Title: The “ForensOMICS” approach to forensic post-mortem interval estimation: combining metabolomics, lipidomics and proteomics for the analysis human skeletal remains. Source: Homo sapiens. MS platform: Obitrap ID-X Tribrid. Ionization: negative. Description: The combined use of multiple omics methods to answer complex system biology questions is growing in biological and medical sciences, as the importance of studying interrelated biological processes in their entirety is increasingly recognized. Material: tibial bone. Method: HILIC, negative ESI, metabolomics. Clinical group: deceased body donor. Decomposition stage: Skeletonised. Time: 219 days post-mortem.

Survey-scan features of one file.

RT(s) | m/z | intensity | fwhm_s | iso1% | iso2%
254 | 808.534 | 4.4e4 | 11 | - | -
255 | 1003.836 | 4.6e4 | 5 | 65 | -
256 | 600.464 | 7.7e4 | 9 | 44 | -
256 | 903.606 | 5.0e4 | 8 | 59 | -
256 | 867.602 | 3.2e4 | 7 | - | -
256 | 731.910 | 3.1e4 | 5 | - | -
256 | 1075.893 | 1.2e5 | 6 | 68 | 27
256 | 1155.956 | 8.9e4 | 5 | 61 | 30
256 | 1104.704 | 8.5e4 | 12 | - | -
256 | 775.557 | 7.9e4 | 13 | - | -
256 | 1068.728 | 6.7e4 | 7 | 62 | -
256 | 773.459 | 5.4e4 | 7 | 67 | -
256 | 1106.704 | 4.7e4 | 8 | 47 | -
256 | 845.564 | 2.8e4 | 7 | - | -
257 | 531.437 | 8.1e4 | 8 | - | -
257 | 564.342 | 8.0e4 | 6 | 36 | -
257 | 750.516 | 7.5e4 | 5 | - | -
257 | 985.716 | 6.4e4 | 6 | 77 | -
257 | 803.518 | 5.1e4 | 6 | 55 | -
257 | 1114.733 | 4.4e4 | 11 | 83 | -
257 | 837.464 | 1.3e5 | 6 | 48 | 18
257 | 771.460 | 5.8e4 | 7 | - | -
257 | 630.475 | 2.8e4 | 9 | - | -
258 | 541.481 | 6.5e4 | 6 | - | -
258 | 633.493 | 5.5e4 | 6 | - | -
258 | 873.515 | 3.6e4 | 6 | - | -
258 | 474.321 | 3.0e4 | 6 | - | -
258 | 532.441 | 3.0e4 | 9 | - | -
258 | 380.861 | 2.8e4 | 43 | - | -
259 | 718.552 | 7.9e4 | 8 | - | -
260 | 807.582 | 1.2e5 | 7 | 45 | -
260 | 629.462 | 3.6e4 | 5 | - | -
260 | 799.475 | 3.5e4 | 9 | - | -
260 | 800.479 | 3.0e4 | 6 | - | -
261 | 717.549 | 1.5e5 | 9 | - | -
261 | 1181.971 | 1.2e5 | 6 | 77 | 45
261 | 875.538 | 1.1e5 | 8 | 38 | -
261 | 1101.909 | 6.5e4 | 7 | 58 | -
261 | 857.564 | 5.5e4 | 12 | - | -
261 | 863.480 | 5.3e4 | 7 | 68 | -
261 | 1011.730 | 4.7e4 | 4 | 55 | -
261 | 562.489 | 3.4e4 | 17 | - | -
261 | 719.557 | 3.1e4 | 6 | - | -
261 | 542.485 | 3.1e4 | 6 | - | -
261 | 829.532 | 3.1e4 | 7 | 57 | -
261 | 871.581 | 3.0e4 | 3 | - | -
261 | 929.622 | 2.8e4 | 8 | - | -
261 | 618.475 | 9.2e4 | 8 | 47 | -
261 | 557.416 | 3.8e4 | 7 | 47 | -
261 | 546.393 | 3.4e4 | 4 | - | -
261 | 1097.647 | 2.9e4 | 8 | - | -
262 | 628.458 | 7.9e4 | 7 | - | -
262 | 398.370 | 7.0e4 | 21 | - | -
262 | 797.477 | 4.0e4 | 8 | - | -
262 | 1087.622 | 4.0e4 | 8 | 74 | -
262 | 721.513 | 2.8e4 | 4 | - | -
262 | 536.474 | 2.9e4 | 10 | - | -
264 | 451.413 | 6.5e4 | 7 | - | -
264 | 1052.624 | 8.2e4 | 7 | - | -
264 | 1035.633 | 8.0e4 | 7 | 58 | -
264 | 719.480 | 2.8e4 | 7 | - | -
264 | 844.412 | 2.8e4 | 20 | - | -
264 | 1025.605 | 1.2e5 | 7 | 76 | 53
264 | 1149.610 | 3.5e4 | 7 | 101 | -
264 | 858.566 | 3.3e4 | 13 | - | -
265 | 756.561 | 7.4e4 | 6 | 62 | -
265 | 535.471 | 6.6e4 | 11 | - | -
265 | 645.459 | 4.3e4 | 5 | - | -
265 | 789.537 | 4.1e4 | 7 | - | -
266 | 1080.655 | 1.1e5 | 11 | 76 | -
266 | 1051.624 | 7.8e4 | 8 | - | -
266 | 561.486 | 6.9e4 | 51 | - | -
266 | 507.367 | 3.4e4 | 5 | - | -
266 | 611.498 | 3.0e4 | 5 | - | -
266 | 459.325 | 9.3e4 | 5 | 36 | -
266 | 1056.637 | 3.6e4 | 9 | - | -
267 | 1053.633 | 1.6e5 | 9 | 76 | -
267 | 1075.661 | 8.0e4 | 16 | - | -
267 | 1063.661 | 7.7e4 | 7 | 68 | -
267 | 1090.683 | 5.2e4 | 7 | - | -
267 | 455.372 | 5.1e4 | 5 | - | -
267 | 697.408 | 2.9e4 | 10 | - | -
267 | 632.490 | 1.6e5 | 7 | - | -
267 | 1065.637 | 1.2e5 | 16 | - | -
267 | 779.543 | 6.7e4 | 11 | - | -
267 | 1177.640 | 4.2e4 | 8 | 111 | 51
267 | 1189.641 | 4.1e4 | 7 | - | -
267 | 1139.659 | 3.8e4 | 6 | - | -
267 | 627.445 | 2.8e4 | 13 | - | -
267 | 806.562 | 2.7e4 | 11 | - | -
268 | 1049.639 | 1.2e5 | 17 | 83 | -
268 | 605.403 | 4.8e4 | 6 | 41 | -
268 | 1111.650 | 4.6e4 | 11 | 60 | -
268 | 1191.651 | 3.0e4 | 6 | - | -
269 | 903.548 | 6.0e4 | 10 | - | -
269 | 1121.671 | 3.8e4 | 7 | - | -
269 | 665.484 | 3.1e4 | 6 | - | -
269 | 593.226 | 2.9e4 | 7 | - | -
270 | 789.571 | 1.2e5 | 13 | 50 | -
270 | 705.468 | 8.6e4 | 7 | 50 | -
270 | 953.208 | 2.7e4 | 5 | 81 | -
271 | 904.551 | 4.4e4 | 10 | - | -
272 | 536.503 | 1.4e5 | 7 | 38 | -
272 | 539.466 | 7.8e4 | 9 | 40 | -
272 | 606.321 | 3.3e4 | 15 | - | -
272 | 1069.638 | 3.3e4 | 15 | - | -
272 | 819.547 | 5.0e4 | 6 | 53 | -
273 | 751.556 | 7.6e4 | 7 | 46 | 21
274 | 1104.705 | 1.5e5 | 6 | 69 | 40
274 | 1068.728 | 1.0e5 | 6 | 57 | 26
274 | 1114.734 | 7.5e4 | 6 | 56 | -
274 | 1131.724 | 7.2e4 | 7 | 76 | -
274 | 773.375 | 6.9e4 | 45 | - | -
274 | 657.402 | 6.8e4 | 54 | - | -
274 | 1130.720 | 5.5e4 | 5 | - | -
274 | 741.527 | 4.9e4 | 5 | 43 | -
274 | 1112.665 | 3.8e4 | 7 | - | -
274 | 643.420 | 3.7e4 | 5 | - | -
274 | 865.532 | 3.4e4 | 10 | 81 | -
274 | 1157.740 | 3.0e4 | 11 | - | -
274 | 519.388 | 2.7e4 | 9 | - | -
275 | 1128.656 | 3.0e4 | 9 | - | -
275 | 1102.639 | 2.9e4 | 8 | 81 | 39
275 | 564.461 | 5.3e4 | 6 | 36 | -
275 | 799.566 | 3.7e4 | 7 | 39 | -
275 | 1115.635 | 3.0e4 | 7 | - | -
276 | 646.505 | 4.7e4 | 7 | 41 | -
276 | 1040.624 | 1.2e5 | 9 | 77 | -
276 | 581.512 | 7.8e4 | 7 | 41 | -
276 | 639.493 | 5.6e4 | 7 | 55 | -
276 | 1101.636 | 4.2e4 | 9 | - | -
276 | 781.484 | 3.5e4 | 7 | 46 | -
276 | 1123.666 | 3.3e4 | 8 | 59 | -
276 | 607.326 | 3.1e4 | 10 | - | -
277 | 1066.639 | 1.0e5 | 17 | 74 | -
277 | 647.474 | 5.6e4 | 6 | 27 | -
277 | 593.403 | 3.9e4 | 10 | 47 | -
278 | 469.378 | 1.1e5 | 6 | 35 | -
278 | 1094.742 | 2.9e4 | 12 | 84 | -
278 | 1039.620 | 1.6e5 | 9 | - | -
278 | 522.320 | 5.6e4 | 5 | 45 | -
278 | 719.484 | 5.5e4 | 7 | - | -
278 | 1163.626 | 5.3e4 | 8 | 71 | 42
278 | 594.359 | 3.1e4 | 6 | - | -
278 | 495.301 | 2.7e4 | 3 | - | -
279 | 619.307 | 1.3e5 | 5 | 39 | -
279 | 562.518 | 1.0e5 | 14 | 42 | -
279 | 656.822 | 3.6e4 | 67 | - | -
279 | 553.329 | 3.2e4 | 26 | - | -
279 | 739.585 | 3.1e4 | 15 | 56 | -
279 | 1025.674 | 7.5e4 | 6 | 60 | 41
280 | 1035.702 | 1.3e5 | 7 | 58 | 22
280 | 559.518 | 1.4e5 | 7 | 37 | -
280 | 412.121 | 7.6e4 | 114 | - | -
280 | 587.433 | 5.0e4 | 5 | 35 | -
281 | 477.429 | 4.0e4 | 7 | - | -
282 | 662.839 | 3.4e4 | 64 | - | -
282 | 600.464 | 2.7e4 | 7 | - | -
283 | 382.309 | 1.6e5 | 6 | 38 | -
283 | 588.835 | 4.7e4 | 43 | - | -
283 | 510.459 | 2.8e4 | 9 | - | -
283 | 535.383 | 2.7e4 | 38 | - | -
283 | 1043.675 | 4.6e4 | 8 | 60 | -
283 | 705.516 | 2.7e4 | 7 | - | -
284 | 1106.671 | 1.6e5 | 7 | 67 | 25
284 | 642.475 | 9.8e4 | 6 | 44 | -
284 | 1017.659 | 8.9e4 | 6 | 54 | 24
284 | 1157.670 | 5.7e4 | 6 | 58 | -
284 | 1131.651 | 3.8e4 | 7 | 77 | -
284 | 537.486 | 3.7e4 | 5 | - | -
284 | 589.447 | 3.3e4 | 6 | - | -
284 | 614.479 | 2.9e4 | 7 | - | -
284 | 472.238 | 2.8e4 | 20 | - | -
284 | 665.508 | 2.7e4 | 9 | - | -
284 | 579.389 | 2.7e4 | 5 | - | -
285 | 577.481 | 3.3e4 | 21 | 60 | -
286 | 644.490 | 8.7e4 | 6 | 47 | -
286 | 611.498 | 2.9e4 | 9 | 50 | -
287 | 461.304 | 3.4e4 | 6 | 35 | -
287 | 825.566 | 4.5e4 | 8 | - | -
287 | 606.414 | 2.9e4 | 9 | - | -
288 | 803.554 | 1.5e5 | 6 | 49 | 18
288 | 1128.749 | 1.4e5 | 7 | 66 | 24
288 | 1083.746 | 1.3e5 | 7 | - | -
288 | 625.430 | 1.3e5 | 49 | - | -
288 | 751.556 | 1.3e5 | 7 | 54 | -
288 | 741.527 | 8.7e4 | 6 | - | -
288 | 865.532 | 6.7e4 | 6 | - | -
288 | 1197.738 | 4.8e4 | 6 | - | -
288 | 743.526 | 3.1e4 | 8 | - | -
288 | 833.514 | 2.9e4 | 4 | - | -
289 | 730.510 | 3.6e4 | 12 | - | -
289 | 552.461 | 5.2e4 | 6 | 38 | -
290 | 742.530 | 3.6e4 | 7 | - | -
290 | 1145.739 | 1.5e5 | 8 | 74 | 27
290 | 646.506 | 8.1e4 | 6 | 38 | -
290 | 844.667 | 7.3e4 | 6 | 60 | 29
290 | 1196.735 | 7.1e4 | 8 | - | -
290 | 1144.736 | 6.7e4 | 7 | - | -
290 | 1084.749 | 6.5e4 | 7 | - | -
290 | 866.535 | 4.9e4 | 6 | - | -
290 | 819.542 | 3.2e4 | 8 | - | -
291 | 767.542 | 1.3e5 | 7 | 68 | 39
291 | 658.506 | 1.3e5 | 6 | 41 | -
291 | 891.548 | 1.1e5 | 7 | 66 | 27
291 | 626.433 | 6.5e4 | 27 | - | -
291 | 794.562 | 4.8e4 | 8 | 52 | -
291 | 1108.760 | 4.2e4 | 6 | 71 | -
291 | 1154.764 | 3.4e4 | 8 | 106 | -
291 | 1167.760 | 3.2e4 | 7 | 72 | -
291 | 847.542 | 2.9e4 | 5 | 43 | -
291 | 476.385 | 2.9e4 | 5 | - | -
293 | 621.344 | 5.5e4 | 5 | 52 | -
293 | 845.559 | 5.8e4 | 7 | - | -
293 | 524.357 | 5.6e4 | 6 | 36 | -
293 | 497.338 | 5.2e4 | 6 | 39 | 33
294 | 851.517 | 1.3e5 | 7 | 54 | 23
294 | 1137.680 | 1.2e5 | 8 | 81 | 39
294 | 805.525 | 5.5e4 | 5 | 47 | -
294 | 491.248 | 4.1e4 | 31 | - | -
294 | 453.429 | 3.4e4 | 7 | - | -
294 | 776.551 | 2.8e4 | 7 | - | -
294 | 780.546 | 1.4e5 | 8 | - | -
294 | 802.567 | 6.8e4 | 7 | - | -
294 | 627.400 | 5.9e4 | 6 | - | -
294 | 735.526 | 4.7e4 | 6 | 43 | -
294 | 1154.671 | 3.6e4 | 9 | - | -
295 | 505.331 | 3.2e4 | 6 | 53 | -
295 | 782.551 | 2.9e4 | 14 | - | -
296 | 396.289 | 8.7e4 | 6 | 31 | -
296 | 663.565 | 4.4e4 | 6 | 47 | -
296 | 474.339 | 3.6e4 | 7 | 49 | -
297 | 831.543 | 1.4e5 | 7 | 44 | -
297 | 525.450 | 1.0e5 | 7 | 40 | -
297 | 1091.673 | 6.6e4 | 9 | 55 | -
297 | 654.420 | 5.1e4 | 7 | 42 | -
297 | 631.387 | 4.1e4 | 53 | - | -
297 | 1155.672 | 3.4e4 | 9 | - | -
297 | 595.419 | 1.2e5 | 7 | 40 | 14
297 | 1031.675 | 7.8e4 | 8 | - | -
297 | 781.548 | 7.1e4 | 11 | - | -
297 | 1171.684 | 5.5e4 | 6 | 54 | -
297 | 1057.689 | 5.3e4 | 7 | 68 | -
297 | 1145.666 | 4.5e4 | 9 | - | -
298 | 1120.687 | 1.4e5 | 8 | 75 | 27
298 | 824.562 | 1.3e5 | 7 | 48 | -
298 | 789.480 | 3.9e4 | 9 | 53 | -
298 | 717.549 | 3.1e4 | 9 | - | -
298 | 585.390 | 2.9e4 | 9 | - | -
298 | 747.426 | 2.7e4 | 28 | - | -
298 | 833.514 | 3.0e4 | 9 | - | -
299 | 411.382 | 1.2e5 | 23 | - | -
299 | 1064.649 | 9.1e4 | 8 | 59 | -
299 | 1116.690 | 2.9e4 | 7 | - | -
300 | 721.494 | 8.7e4 | 8 | 45 | -
300 | 656.490 | 3.5e4 | 7 | - | -
301 | 1079.688 | 1.1e5 | 7 | - | -
301 | 649.490 | 6.6e4 | 6 | 37 | -
301 | 1032.678 | 5.5e4 | 10 | 38 | -
301 | 619.419 | 4.2e4 | 6 | 43 | -
301 | 412.385 | 3.8e4 | 19 | - | -
301 | 1146.670 | 2.8e4 | 8 | - | -
302 | 779.542 | 3.9e4 | 7 | - | -
302 | 563.502 | 3.9e4 | 36 | - | -
302 | 383.144 | 2.8e4 | 64 | - | -
303 | 745.499 | 1.0e5 | 7 | 42 | -
303 | 1050.714 | 9.9e4 | 7 | 60 | 23
303 | 803.587 | 3.8e4 | 6 | - | -
303 | 626.534 | 3.6e4 | 5 | 44 | -
303 | 603.482 | 3.0e4 | 6 | - | -
303 | 792.796 | 2.7e4 | 25 | - | -
303 | 789.572 | 9.4e4 | 6 | - | -
303 | 682.535 | 7.1e4 | 7 | - | -
304 | 1009.687 | 3.0e4 | 6 | 49 | -
304 | 602.480 | 9.0e4 | 6 | - | -
304 | 881.592 | 3.1e4 | 8 | - | -
305 | 644.491 | 7.3e4 | 9 | - | -
305 | 575.466 | 3.5e4 | 7 | - | -
305 | 683.538 | 2.8e4 | 7 | - | -
305 | 775.472 | 2.7e4 | 6 | 75 | -
305 | 1024.699 | 5.4e4 | 6 | 63 | -
305 | 821.515 | 3.9e4 | 7 | 49 | -
305 | 903.548 | 3.1e4 | 6 | 89 | -
306 | 1096.759 | 6.6e4 | 5 | - | -
306 | 880.587 | 4.9e4 | 7 | - | -
306 | 474.357 | 4.5e4 | 6 | - | -
306 | 943.572 | 3.7e4 | 4 | - | -
306 | 628.495 | 1.5e5 | 6 | 38 | -
306 | 589.448 | 1.3e5 | 6 | 36 | -
306 | 790.569 | 8.3e4 | 11 | - | -
306 | 813.489 | 3.2e4 | 15 | - | -
306 | 679.523 | 2.7e4 | 7 | - | -
307 | 819.543 | 1.6e5 | 8 | - | -
307 | 732.568 | 5.2e4 | 11 | - | -
307 | 889.554 | 4.9e4 | 10 | 52 | -
309 | 1141.667 | 1.4e5 | 8 | - | -
309 | 1151.696 | 1.4e5 | 7 | 64 | 29
309 | 625.514 | 6.5e4 | 7 | - | -
309 | 995.187 | 3.3e4 | 5 | - | -
310 | 820.546 | 7.5e4 | 8 | 37 | -
310 | 791.571 | 4.1e4 | 8 | - | -
310 | 818.588 | 3.7e4 | 8 | 34 | -
310 | 705.549 | 3.5e4 | 8 | - | -
310 | 1169.689 | 2.7e4 | 9 | - | -
310 | 821.597 | 6.0e4 | 10 | - | -
310 | 877.496 | 3.4e4 | 10 | - | -
310 | 1119.659 | 3.0e4 | 9 | - | -
311 | 731.565 | 1.0e5 | 9 | - | -
311 | 991.188 | 1.0e5 | 7 | 92 | 77
311 | 945.198 | 6.0e4 | 6 | 88 | 64
311 | 917.224 | 3.1e4 | 4 | 59 | -
312 | 817.585 | 1.1e5 | 10 | - | -
312 | 1198.002 | 3.4e4 | 9 | 77 | -
312 | 771.547 | 5.9e4 | 9 | - | -
312 | 594.852 | 4.4e4 | 14 | - | -
312 | 895.557 | 4.2e4 | 12 | 49 | -
312 | 822.602 | 3.6e4 | 9 | - | -
312 | 1168.686 | 2.9e4 | 9 | - | -
313 | 1066.709 | 6.0e4 | 6 | 81 | 26
313 | 743.616 | 3.3e4 | 17 | - | -
313 | 1163.695 | 4.2e4 | 6 | 101 | 38
314 | 1041.690 | 1.5e5 | 7 | 53 | -
314 | 634.463 | 3.0e4 | 6 | - | -
314 | 1003.713 | 3.3e4 | 6 | 81 | -
314 | 810.525 | 3.0e4 | 7 | - | -
315 | 639.529 | 9.2e4 | 6 | 48 | -
315 | 672.522 | 7.5e4 | 7 | 52 | -
315 | 790.576 | 4.1e4 | 6 | - | -
315 | 1035.703 | 4.0e4 | 6 | - | -
315 | 712.545 | 3.0e4 | 7 | 62 | -
315 | 1138.683 | 3.0e4 | 7 | - | -
315 | 495.301 | 2.9e4 | 7 | - | -
316 | 809.520 | 5.4e4 | 10 | - | -
316 | 559.432 | 4.9e4 | 8 | 43 | -
316 | 708.487 | 4.8e4 | 6 | - | -
316 | 1097.762 | 4.6e4 | 13 | - | -
316 | 679.489 | 4.2e4 | 8 | 42 | -
316 | 689.375 | 3.8e4 | 15 | - | -
316 | 823.718 | 3.7e4 | 7 | 66 | -
316 | 1185.698 | 2.9e4 | 10 | 75 | -
316 | 1130.712 | 2.8e4 | 6 | - | -
317 | 1132.736 | 1.5e5 | 9 | 71 | 52
317 | 589.448 | 7.4e4 | 8 | 46 | -
317 | 1117.710 | 6.2e4 | 9 | - | -
317 | 1159.755 | 5.9e4 | 13 | - | -
317 | 505.330 | 5.7e4 | 6 | 41 | -
317 | 1143.768 | 5.1e4 | 9 | - | -
317 | 595.376 | 4.0e4 | 6 | 47 | -
317 | 977.698 | 3.7e4 | 6 | - | -
317 | 459.325 | 7.8e4 | 7 | - | -
317 | 1089.661 | 7.1e4 | 7 | - | -
317 | 547.490 | 5.3e4 | 9 | - | -
318 | 466.966 | 4.7e4 | 6 | - | -
318 | 532.376 | 3.3e4 | 7 | - | -
318 | 787.519 | 3.0e4 | 7 | - | -
318 | 453.429 | 3.2e4 | 6 | - | -
318 | 1159.680 | 2.9e4 | 8 | 83 | -
319 | 793.558 | 1.5e5 | 8 | - | -
319 | 546.487 | 1.3e5 | 9 | - | -
319 | 1107.682 | 1.0e5 | 7 | - | -
319 | 1063.644 | 7.3e4 | 5 | 70 | -
319 | 1142.765 | 7.0e4 | 9 | - | -
319 | 468.963 | 6.0e4 | 6 | 39 | 42
319 | 871.575 | 5.4e4 | 11 | 52 | -
319 | 777.634 | 5.2e4 | 7 | 45 | -
319 | 820.578 | 5.0e4 | 8 | - | -
319 | 658.506 | 4.8e4 | 7 | 47 | -
319 | 1118.714 | 4.8e4 | 10 | - | -
319 | 1090.664 | 4.5e4 | 8 | - | -
319 | 482.315 | 3.2e4 | 5 | - | -
319 | 460.328 | 3.0e4 | 8 | - | -
319 | 1153.700 | 2.9e4 | 6 | - | -
319 | 592.492 | 2.9e4 | 4 | - | -
320 | 1067.647 | 8.2e4 | 8 | 82 | 65
320 | 1045.691 | 2.9e4 | 11 | 90 | -
320 | 1160.756 | 4.0e4 | 13 | - | -
321 | 917.564 | 1.0e5 | 8 | 68 | 31
321 | 633.434 | 4.0e4 | 7 | 66 | -
321 | 793.512 | 3.6e4 | 6 | - | -
321 | 733.500 | 1.1e5 | 8 | 44 | -
321 | 672.459 | 4.8e4 | 10 | - | -
321 | 732.524 | 3.6e4 | 8 | - | -
321 | 794.515 | 3.1e4 | 6 | - | -
322 | 623.449 | 1.4e5 | 6 | 35 | 16
323 | 1085.914 | 6.3e4 | 6 | 74 | -
323 | 452.860 | 4.9e4 | 18 | - | -
323 | 1158.751 | 4.2e4 | 14 | - | -
323 | 613.423 | 3.2e4 | 5 | - | -
324 | 857.563 | 3.5e4 | 8 | 72 | -
324 | 883.556 | 2.7e4 | 5 | - | -
324 | 825.507 | 4.5e4 | 7 | - | -
324 | 820.530 | 3.5e4 | 7 | - | -
324 | 795.597 | 3.4e4 | 8 | - | -
324 | 862.583 | 3.2e4 | 6 | - | -
325 | 1189.751 | 8.1e4 | 6 | 73 | -
325 | 719.565 | 7.8e4 | 6 | 44 | -
325 | 836.615 | 6.1e4 | 8 | 36 | -
325 | 877.553 | 5.0e4 | 6 | 57 | -
325 | 517.460 | 4.7e4 | 29 | - | -
325 | 892.513 | 3.4e4 | 7 | - | -
